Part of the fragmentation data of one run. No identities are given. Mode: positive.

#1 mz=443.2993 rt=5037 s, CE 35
m/z,RelativeIntensity
165.0879,5
191.0309,6
261.2011,18
279.2746,12
284.9167,5
331.1848,6
335.1764,4
343.3004,4
369.2438,7
371.1778,10
376.4167,7
397.3146,26
399.3486,5
401.7251,5
407.3292,36
425.2769,100
433.5166,5
434.4438,7

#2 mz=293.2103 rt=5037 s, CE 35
m/z,RelativeIntensity
107.1036,5
133.0395,4
135.0589,6
141.1445,5
149.1186,6
151.0921,41
159.1414,14
161.1084,6
165.0682,11
177.1644,30
187.0703,4
191.2007,5
223.1154,15
229.2642,8
237.1529,10
247.2681,11
257.2930,23
275.2032,100

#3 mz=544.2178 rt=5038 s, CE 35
m/z,RelativeIntensity
191.1336,36
235.0735,11
241.1389,100
245.0338,12
268.9721,18
275.0475,13
287.2142,7
301.1060,87
323.2002,8
393.1880,8
395.4308,8
435.4092,10
476.9447,38
481.4933,10
498.4542,11
508.7959,44
525.4039,89
526.5944,57

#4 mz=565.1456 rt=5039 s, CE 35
m/z,RelativeIntensity
271.1712,100
301.0909,3
357.1258,2
367.3009,4
368.1210,5
392.2277,4
403.0481,2
433.1429,54
479.8397,4
505.4930,3
507.2751,2
519.7928,2
521.2294,3
529.3580,5
537.2932,2
546.4062,11
547.3679,32
555.3409,2

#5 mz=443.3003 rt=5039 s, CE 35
m/z,RelativeIntensity
243.1851,6
253.1010,6
261.2205,22
279.2746,13
368.6566,8
369.6797,8
371.4057,8
379.3965,5
381.1134,5
383.4259,7
389.3205,4
397.1620,19
401.7896,7
407.3789,57
419.1917,4
424.7424,21
425.4167,100
434.3697,6

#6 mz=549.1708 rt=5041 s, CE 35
m/z,RelativeIntensity
245.0429,17
265.1115,8
267.0743,62
285.0776,100
286.1937,56
287.2014,52
301.1168,16
329.1853,34
335.1594,9
337.1450,9
341.1350,46
351.0794,42
352.0456,38
445.6851,8
464.0027,44
491.3378,8
530.5612,39
531.3120,98

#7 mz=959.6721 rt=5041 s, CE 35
m/z,RelativeIntensity
301.2771,31
389.4716,54
547.8082,44
556.3181,35
653.2170,36
667.6005,40
791.5027,47
797.4783,41
805.6275,26
812.2473,40
825.1431,35
829.8073,37
875.2907,30
894.8796,38
903.5390,31
915.7678,39
929.5114,37
941.6966,100

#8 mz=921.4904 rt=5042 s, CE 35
m/z,RelativeIntensity
371.4351,18
472.2701,23
609.3820,19
627.1530,43
678.4178,18
705.7420,31
709.5469,20
747.6036,23
766.8701,31
774.5621,20
789.8460,65
817.2457,21
827.8992,24
871.0369,19
876.2695,24
893.5035,18
902.3488,25
903.4947,100

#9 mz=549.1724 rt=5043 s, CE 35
m/z,RelativeIntensity
245.1553,14
264.9135,4
267.0330,42
285.1030,71
286.1646,27
287.1039,29
301.2601,7
329.1894,33
341.1652,30
351.2993,21
352.1182,23
369.2383,7
445.7717,4
464.1371,21
503.0569,8
513.2565,4
531.1702,100
532.2812,5

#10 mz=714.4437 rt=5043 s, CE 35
m/z,RelativeIntensity
364.3510,22
396.4863,64
469.8395,27
484.1532,37
512.5144,24
513.2704,28
517.5770,30
530.4721,100
541.3118,41
572.4185,25
596.5110,31
601.4894,23
627.1658,40
668.0950,58
682.3095,23
695.4213,89
696.4789,81
697.4466,69

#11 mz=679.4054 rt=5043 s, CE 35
m/z,RelativeIntensity
315.2025,23
338.1281,12
367.3843,18
403.3482,11
517.4489,33
519.5896,48
520.6003,29
571.2474,11
621.4313,11
633.3753,15
635.5610,14
636.5868,10
644.5087,13
649.5176,12
655.7859,13
660.5729,69
661.4484,100
671.0953,10

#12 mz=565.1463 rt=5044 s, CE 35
m/z,RelativeIntensity
271.1112,100
272.0630,38
347.2361,7
357.1166,9
368.1201,19
403.1855,8
426.2540,6
433.2053,53
434.1952,29
481.2176,9
493.2581,6
505.9645,8
519.2535,10
520.3681,6
530.2600,6
547.1819,84
548.2368,46
557.0899,7

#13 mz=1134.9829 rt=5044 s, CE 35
m/z,RelativeIntensity
766.3644,27
855.6080,62
884.0658,24
955.4319,49
994.8320,18
1008.9615,21
1009.9138,37
1046.7605,27
1070.6428,25
1079.4141,29
1088.2938,16
1116.1304,100
1117.1891,20

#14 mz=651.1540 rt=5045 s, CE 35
m/z,RelativeIntensity
271.0773,100
313.2679,4
403.3608,2
433.1417,5
475.3060,5
509.4240,41
510.4997,10
519.2322,63
565.2002,7
607.1448,3
632.6268,5
633.6049,5

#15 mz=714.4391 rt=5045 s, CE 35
m/z,RelativeIntensity
293.2516,14
480.4775,30
586.1915,13
592.8948,18
598.2028,13
599.4562,13
613.4231,15
620.7626,19
627.4833,25
630.2271,13
639.1570,16
647.6194,13
669.9982,15
675.3342,13
695.4990,83
696.5526,100
697.5563,23
705.1892,17

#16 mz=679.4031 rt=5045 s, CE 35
m/z,RelativeIntensity
307.3770,10
337.2821,9
369.2921,8
429.5212,10
464.1437,9
499.2778,19
517.5744,9
519.4152,45
520.4538,33
538.2933,13
621.4520,22
627.0668,13
635.2880,17
642.7473,14
643.5740,10
659.2807,8
660.3987,18
661.4318,100

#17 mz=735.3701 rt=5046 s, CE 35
m/z,RelativeIntensity
365.4304,11
437.7456,12
507.4916,29
513.3457,12
573.3658,10
600.3876,49
621.4470,13
628.1314,11
635.4918,9
641.5106,13
642.5545,100
643.5602,21
661.5454,10
664.6382,10
677.5933,8
691.3716,12
716.4011,25
717.3795,63

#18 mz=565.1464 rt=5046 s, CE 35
m/z,RelativeIntensity
271.1429,100
272.0986,18
283.0166,5
302.0775,5
303.1062,5
357.0432,13
368.0739,17
433.2268,38
434.1667,18
477.2931,5
479.9855,9
481.3444,5
505.3184,6
508.4799,5
519.2787,5
543.7670,4
547.1945,83
548.2355,25

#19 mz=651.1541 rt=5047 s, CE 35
m/z,RelativeIntensity
271.1259,100
313.2358,6
403.1642,2
433.1810,4
475.2734,2
509.4196,37
510.4838,9
519.1371,62
565.1019,7
615.1364,2
632.6526,6
633.5186,4

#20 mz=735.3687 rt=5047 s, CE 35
m/z,RelativeIntensity
485.3364,23
507.2901,40
509.9740,12
523.5294,10
549.4554,11
562.4974,12
577.3799,12
591.5584,12
600.4358,43
641.4037,28
642.6850,49
643.6196,29
661.1441,10
677.4562,20
689.5641,17
691.4022,10
716.4706,24
717.5472,100

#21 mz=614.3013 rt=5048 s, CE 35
m/z,RelativeIntensity
307.2711,14
337.2429,10
351.2996,10
385.4216,12
392.1896,12
395.6584,14
414.6682,13
514.3141,13
538.8019,12
543.2424,11
558.1229,14
567.6618,26
577.5446,15
581.5361,33
586.1131,11
595.6045,100
596.6708,23
597.5109,20

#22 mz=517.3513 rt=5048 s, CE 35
m/z,RelativeIntensity
175.1834,7
193.1494,29
211.1364,33
215.1642,7
249.1727,6
267.2217,15
273.2401,5
285.2405,7
307.3088,6
331.2533,8
353.3441,5
389.3671,4
405.3571,19
407.4608,13
425.4277,12
473.3879,4
481.4086,10
499.3667,100

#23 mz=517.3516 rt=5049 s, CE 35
m/z,RelativeIntensity
157.1703,3
175.0733,8
193.1477,22
211.1117,33
215.1735,5
249.1125,3
267.1744,12
285.1426,4
307.3431,4
331.3795,6
389.3456,6
405.4890,14
407.3777,11
425.2983,7
433.3723,3
461.4203,3
481.4092,6
499.4382,100

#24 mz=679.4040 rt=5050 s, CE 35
m/z,RelativeIntensity
215.2297,17
240.1782,18
293.2819,25
338.3786,25
368.1881,19
499.6928,23
518.4438,17
519.6761,29
520.5518,95
521.5022,25
522.4564,17
538.1674,22
588.6978,17
639.4819,21
643.9120,30
660.9865,33
661.8693,70
662.5650,100

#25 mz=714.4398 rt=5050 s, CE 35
m/z,RelativeIntensity
395.1864,20
397.2128,19
460.3448,19
478.8124,18
493.4195,16
496.8020,18
517.2422,27
518.4515,24
535.8568,21
543.2930,17
571.5115,17
617.2769,26
645.6104,18
662.5756,27
669.4739,34
679.4481,32
697.2950,100
698.0532,34

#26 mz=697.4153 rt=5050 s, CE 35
m/z,RelativeIntensity
385.0192,14
407.2328,11
440.3775,18
446.4487,14
495.5366,12
503.2285,25
504.3430,14
525.5329,15
582.9246,31
637.6205,14
651.3229,25
653.4312,18
661.0704,23
664.5040,14
665.2825,12
678.6402,48
679.5793,100
680.4846,25

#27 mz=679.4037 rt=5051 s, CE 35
m/z,RelativeIntensity
239.1857,31
315.9054,12
323.3380,19
332.3683,12
361.2238,25
377.3676,13
517.2635,29
518.4940,29
519.4683,12
520.4063,95
521.5652,19
539.5583,16
568.6242,14
626.3387,15
636.5591,24
656.9136,16
661.4023,100
662.4675,94

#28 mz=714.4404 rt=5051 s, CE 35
m/z,RelativeIntensity
389.0987,15
395.3853,13
419.0453,16
439.2454,12
517.4563,43
527.4155,12
573.1592,19
575.4581,16
585.4454,22
589.4952,17
603.5754,16
642.6893,28
668.4280,18
669.5413,15
679.2626,21
696.2075,17
697.4808,100
698.5735,30

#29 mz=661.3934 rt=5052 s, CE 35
m/z,RelativeIntensity
193.1332,15
211.1066,38
267.1301,12
285.2516,12
323.2521,12
355.2985,23
433.3669,17
443.2552,13
489.3549,12
499.4289,28
501.4714,14
517.5485,36
527.4752,12
601.4765,13
625.4124,56
633.6569,11
642.7170,37
643.5356,100

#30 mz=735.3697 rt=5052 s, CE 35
m/z,RelativeIntensity
263.0731,11
485.3071,39
505.7722,10
507.3557,93
563.3369,16
567.4527,15
594.5246,9
601.3890,8
616.0509,11
635.4671,10
640.4720,12
668.1684,10
680.3421,12
699.4774,15
700.6734,21
705.9062,13
717.6863,100
718.5988,42

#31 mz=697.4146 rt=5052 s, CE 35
m/z,RelativeIntensity
333.0207,7
349.1439,17
355.1728,11
394.9917,7
465.2142,9
473.3248,13
477.4321,8
518.3632,14
525.0543,9
596.2880,6
627.8519,8
636.8005,6
639.4066,7
641.5532,10
653.5190,8
665.3037,13
679.1517,100
679.9388,16

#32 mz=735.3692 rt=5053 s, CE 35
m/z,RelativeIntensity
443.0080,19
485.2248,31
486.0521,17
507.3232,84
508.2930,30
551.3041,24
563.5513,20
582.5453,26
601.4227,28
602.5401,19
610.6777,17
621.8117,15
644.3292,15
683.4930,17
691.5334,37
708.0214,17
717.4908,100
718.5938,53

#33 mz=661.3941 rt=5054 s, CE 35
m/z,RelativeIntensity
211.1322,13
267.2739,19
289.1862,15
307.2121,19
319.2751,9
323.1481,10
341.2905,15
355.2329,23
359.4106,11
411.2527,18
415.3795,22
433.4649,17
443.2885,11
499.5784,26
517.3474,48
625.4443,29
642.5416,22
643.5783,100

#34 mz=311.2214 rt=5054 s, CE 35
m/z,RelativeIntensity
275.2697,3
283.1199,3
293.2638,100

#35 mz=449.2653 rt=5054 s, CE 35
m/z,RelativeIntensity
168.9479,9
187.0697,3
193.0102,3
245.1804,7
267.1968,4
337.2993,100
349.3453,5
351.2643,7
361.2485,4
385.2085,5
389.2745,2
391.3539,7
405.4846,3
412.2513,3
413.3214,3
420.7755,3
431.0683,71
440.3132,4

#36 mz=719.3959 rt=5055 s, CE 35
m/z,RelativeIntensity
469.3019,31
470.4460,7
491.3687,100
492.3862,26

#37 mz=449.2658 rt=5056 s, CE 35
m/z,RelativeIntensity
169.1534,7
227.0665,3
263.2450,4
267.1194,3
277.2249,2
287.2007,2
310.3082,2
334.7440,3
337.3536,100
349.0313,2
376.2038,3
385.1678,5
389.4254,3
408.1833,4
430.7571,24
431.4321,41
436.1973,2
439.3404,2

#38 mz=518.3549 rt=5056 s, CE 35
m/z,RelativeIntensity
175.1241,13
176.1614,7
193.1248,31
211.1030,62
212.1560,13
267.2202,19
268.2295,9
285.2675,11
289.2466,8
307.3649,10
390.3231,8
406.2975,9
408.4642,10
425.3025,9
426.4029,7
482.5038,11
499.4385,47
500.4540,100

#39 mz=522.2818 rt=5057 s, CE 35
m/z,RelativeIntensity
184.0705,3
337.2979,100
503.3974,17
504.3118,15

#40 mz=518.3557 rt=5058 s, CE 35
m/z,RelativeIntensity
157.1349,7
175.1170,15
193.1407,42
194.1868,16
211.1210,83
212.1495,17
215.1320,10
267.2245,20
285.1796,16
307.2595,14
407.3010,8
408.3951,8
426.4677,10
444.3536,8
482.3250,10
487.1627,8
499.4321,56
500.4545,100

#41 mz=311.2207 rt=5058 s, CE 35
m/z,RelativeIntensity
129.0103,2
253.2282,2
275.3170,2
283.1958,2
293.2707,100
302.0210,2

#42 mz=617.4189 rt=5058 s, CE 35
m/z,RelativeIntensity
221.1605,20
273.2437,7
286.2488,20
331.3196,11
357.1722,12
379.2928,9
397.2539,15
407.1937,8
425.2980,57
513.4667,8
519.4155,19
525.4241,12
537.4959,33
545.4078,7
570.9852,8
581.4857,37
598.3976,26
599.4529,100

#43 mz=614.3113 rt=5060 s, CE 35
m/z,RelativeIntensity
375.3956,14
395.3840,27
449.3864,16
460.5052,15
487.4739,13
518.4930,14
522.2341,13
525.4515,13
554.4398,13
562.6740,23
567.5546,20
569.3972,34
577.4954,24
578.4810,15
585.6277,18
595.4914,100
596.4719,83
597.2357,24

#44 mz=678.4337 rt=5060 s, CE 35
m/z,RelativeIntensity
239.1098,14
257.2052,14
337.3540,13
501.5825,3
519.5317,100
537.2795,20
617.1408,3
634.3831,3
635.3003,5
660.1829,30

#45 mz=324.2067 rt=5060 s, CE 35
m/z,RelativeIntensity
212.1518,3
268.1522,100

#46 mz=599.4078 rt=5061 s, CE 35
m/z,RelativeIntensity
181.0069,8
221.1092,31
233.1925,9
237.1641,8
261.0709,13
281.2303,11
299.1841,10
323.3499,7
329.3109,10
365.2748,8
373.3942,9
391.4041,10
427.3698,10
507.4012,100
563.4879,21
580.7736,24
581.4788,93
589.6578,10

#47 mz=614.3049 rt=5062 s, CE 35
m/z,RelativeIntensity
309.2226,18
342.7670,20
369.2405,26
424.4967,17
434.3044,26
441.3027,29
448.3623,19
469.6553,25
507.7490,21
537.8577,18
556.4081,17
561.5533,21
566.3556,35
577.4290,18
581.2100,27
585.3698,21
595.4122,100
596.3790,93

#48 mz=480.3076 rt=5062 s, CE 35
m/z,RelativeIntensity
339.3427,100
461.4867,5
462.3399,8

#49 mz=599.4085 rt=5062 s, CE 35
m/z,RelativeIntensity
203.1923,7
207.0542,8
221.1997,42
273.1459,6
311.2625,9
321.2169,6
385.3411,7
391.4252,17
415.4832,8
417.4802,7
419.3256,7
425.3151,10
441.3287,7
449.2136,7
507.4573,100
563.4099,16
580.6201,20
581.4985,83

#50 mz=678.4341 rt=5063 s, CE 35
m/z,RelativeIntensity
239.1342,9
257.3005,7
337.3406,12
519.4042,100
537.3458,20
635.1421,2
659.5345,5
660.4380,17

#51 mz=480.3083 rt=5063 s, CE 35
m/z,RelativeIntensity
339.3446,100
461.5038,7
462.3123,6

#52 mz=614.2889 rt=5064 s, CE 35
m/z,RelativeIntensity
315.2806,22
395.4868,14
441.1889,18
460.0312,14
490.2790,20
515.2822,15
526.4860,15
539.4620,15
550.2016,22
553.5299,33
567.3000,13
568.4821,19
577.3633,25
581.3881,15
590.4156,19
595.4093,100
596.3743,77
604.3813,14

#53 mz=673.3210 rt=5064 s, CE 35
m/z,RelativeIntensity
511.4077,2
583.5338,3
584.4826,13
585.3770,8
586.4705,4
595.3936,16
596.5065,7
597.5446,3
600.5051,4
613.4940,8
614.3653,3
623.4128,16
629.4056,15
630.5032,10
641.4533,17
655.3922,100
656.3723,7
658.5806,4

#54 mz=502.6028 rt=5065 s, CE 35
m/z,RelativeIntensity
329.8659,9
334.1718,9
335.3962,19
364.3401,9
404.3762,15
410.6838,10
428.2905,14
438.2020,10
444.2164,21
457.3945,10
459.2872,21
460.4884,19
467.4536,12
470.5443,10
475.9558,12
484.3791,100
485.4542,67
498.2941,15

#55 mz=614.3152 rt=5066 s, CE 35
m/z,RelativeIntensity
249.2691,13
327.1509,13
361.9613,11
365.3116,12
393.4213,11
409.2661,12
417.4821,20
522.3422,13
553.5027,23
555.3443,18
563.6489,19
567.6887,39
568.4991,21
570.4879,11
577.1422,19
591.0659,11
595.5124,100
596.4985,99

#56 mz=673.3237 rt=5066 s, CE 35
m/z,RelativeIntensity
511.5848,4
583.2770,6
584.4044,15
585.5478,7
586.4704,5
595.4468,17
596.3918,8
599.3842,3
600.4229,4
613.4194,8
615.4810,3
623.4691,24
629.3868,22
630.4675,15
641.4006,22
655.3803,100
656.4081,7
658.3310,4

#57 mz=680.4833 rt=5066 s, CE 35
m/z,RelativeIntensity
240.1878,15
258.2145,21
337.3417,12
467.8522,18
520.2759,100
521.4630,66
537.5200,10
538.5663,24
590.2424,11
593.6938,11
634.3615,18
636.3842,14
638.4703,12
644.5083,18
651.3906,16
660.1799,10
661.4446,20
662.4399,51

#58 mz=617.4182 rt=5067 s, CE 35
m/z,RelativeIntensity
221.0145,15
286.2884,19
379.1443,21
391.2327,16
397.2283,23
407.1877,12
425.3139,52
443.3464,10
519.3658,27
523.6509,13
524.5788,17
525.4164,11
537.4550,22
560.7936,9
580.6321,13
581.4411,18
598.5302,37
599.4708,100

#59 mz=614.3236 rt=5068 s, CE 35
m/z,RelativeIntensity
277.2072,25
355.1747,19
387.3057,20
497.0017,20
523.5242,20
528.2527,21
537.5222,25
540.3475,34
553.0093,43
554.7964,32
563.3080,28
568.6169,22
577.0518,45
577.9240,20
582.2294,21
595.5147,100
596.4622,69
597.2613,36

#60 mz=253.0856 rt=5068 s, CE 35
m/z,RelativeIntensity
129.0800,11
151.0846,100
152.0850,11
153.0748,4
167.2094,5
169.1313,8
182.9844,4
195.1135,6
197.1690,16
207.0235,13
209.1641,6
209.9839,4
211.1763,12
217.1331,6
224.1702,5
225.2054,36
234.9584,57
238.2200,16

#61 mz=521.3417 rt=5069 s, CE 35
m/z,RelativeIntensity
177.0973,8
184.1033,42
185.1242,9
277.1768,2
307.3088,3
325.1173,2
341.2640,2
349.2845,3
380.4167,2
429.4023,2
457.3057,3
475.1445,3
485.4003,3
492.0419,3
502.4485,70
503.4304,100

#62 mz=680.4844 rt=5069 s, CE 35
m/z,RelativeIntensity
211.1538,9
240.0716,10
337.1580,9
348.1492,11
378.3474,8
384.3734,8
412.9324,9
434.1946,10
515.8405,14
519.7935,31
520.7477,47
521.5062,38
536.6857,8
624.5329,28
634.6330,12
636.2437,12
662.2913,100
663.0689,26

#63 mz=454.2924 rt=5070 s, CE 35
m/z,RelativeIntensity
198.2462,6
291.0046,5
298.7773,2
313.2654,69
393.0781,6
395.3575,4
408.1828,14
410.4097,2
411.4834,2
413.0794,5
436.2644,100
439.3203,3

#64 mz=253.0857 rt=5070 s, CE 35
m/z,RelativeIntensity
122.9238,8
147.0694,5
150.9559,100
169.0792,10
175.1431,6
185.0481,5
195.1004,9
197.0218,10
210.1232,5
211.1088,20
217.2400,6
224.2246,5
225.1698,33
235.0590,38
236.1301,5
236.9699,6
238.1417,16
244.1098,12

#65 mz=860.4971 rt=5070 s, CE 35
m/z,RelativeIntensity
274.2980,36
501.5219,78
564.4841,40
569.6786,30
582.7037,50
596.0571,27
645.1660,40
646.6844,34
699.4785,48
731.4976,55
736.7811,27
745.3478,39
775.5380,33
810.3631,27
814.4988,79
824.5502,39
841.6420,61
842.4785,100

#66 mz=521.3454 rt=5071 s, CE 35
m/z,RelativeIntensity
177.1255,3
184.0243,35
185.1398,5
283.2756,3
339.3760,2
349.3920,4
351.3401,2
463.3536,3
475.3813,3
477.4421,4
485.4201,5
489.4202,2
502.3950,35
503.4134,100

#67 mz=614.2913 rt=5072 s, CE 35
m/z,RelativeIntensity
295.1458,12
331.1901,10
393.2763,10
395.4407,16
407.1246,10
413.3855,12
439.4005,18
449.4306,12
498.2719,10
519.4005,14
527.2549,17
568.5159,23
571.0754,25
578.5359,10
582.5684,21
595.4367,80
596.4165,100
597.2746,33

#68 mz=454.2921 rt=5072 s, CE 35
m/z,RelativeIntensity
199.1295,2
291.0620,5
313.3002,41
384.7355,2
408.1864,8
419.1002,3
425.2098,3
426.0712,2
436.1606,100
437.1971,3

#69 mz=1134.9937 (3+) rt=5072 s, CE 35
m/z,RelativeIntensity
451.4308,43
462.3782,21
603.3796,33
657.4156,54
702.5536,31
754.4666,55
772.5769,39
798.4210,26
810.4542,23
852.5139,34
912.8567,36
920.6885,35
1043.6167,27
1073.7783,20
1086.2720,63
1106.0796,38
1116.7852,100
1285.6790,61

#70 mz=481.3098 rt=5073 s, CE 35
m/z,RelativeIntensity
339.3152,52
340.3663,100
421.1207,3
423.2079,2
463.4185,12

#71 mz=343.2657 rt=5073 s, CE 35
m/z,RelativeIntensity
120.9791,3
145.0410,3
149.0885,5
163.0855,5
177.0280,10
207.0728,4
221.0884,12
227.2320,4
243.0835,4
245.2598,17
247.1726,4
259.1855,3
263.1564,5
269.1358,3
287.3164,4
307.2716,9
314.3830,6
325.2638,100

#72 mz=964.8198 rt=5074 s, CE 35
m/z,RelativeIntensity
489.1320,19
587.5446,18
638.1551,19
693.1822,26
697.4137,22
779.3785,22
784.6115,36
798.8704,20
802.5318,33
811.2717,26
833.5967,20
846.6018,20
880.5089,49
897.9405,29
928.1247,46
941.8917,24
946.6854,100
947.4954,43

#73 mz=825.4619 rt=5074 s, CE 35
m/z,RelativeIntensity
279.0882,46
412.0791,55
440.9516,100
457.9131,38
480.7889,72
581.3694,30
593.7025,41
655.3439,30
663.4044,33
695.4332,42
736.3588,40
751.0941,57
775.4016,44
781.7031,62
788.9340,74
802.8245,48
806.9019,63
807.7216,59

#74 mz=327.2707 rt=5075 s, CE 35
m/z,RelativeIntensity
129.1271,4
130.1032,3
143.0660,5
155.0026,3
186.0806,3
213.0773,5
214.1804,4
227.2019,3
228.1106,4
249.1106,5
250.1542,7
269.1326,9
282.2731,8
292.2840,5
299.3267,3
300.2564,4
309.2053,29
310.2476,100

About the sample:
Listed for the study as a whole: Petroselinum crispum, blank sample
Acquired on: LTQ-FT (Thermo Fisher Scientific)
Run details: treatment: cultivation shelf grown; tissue: shoot; organism: Petroselinum crispum; cultivar: Paramount
Study: LC-MS analysis of parsley
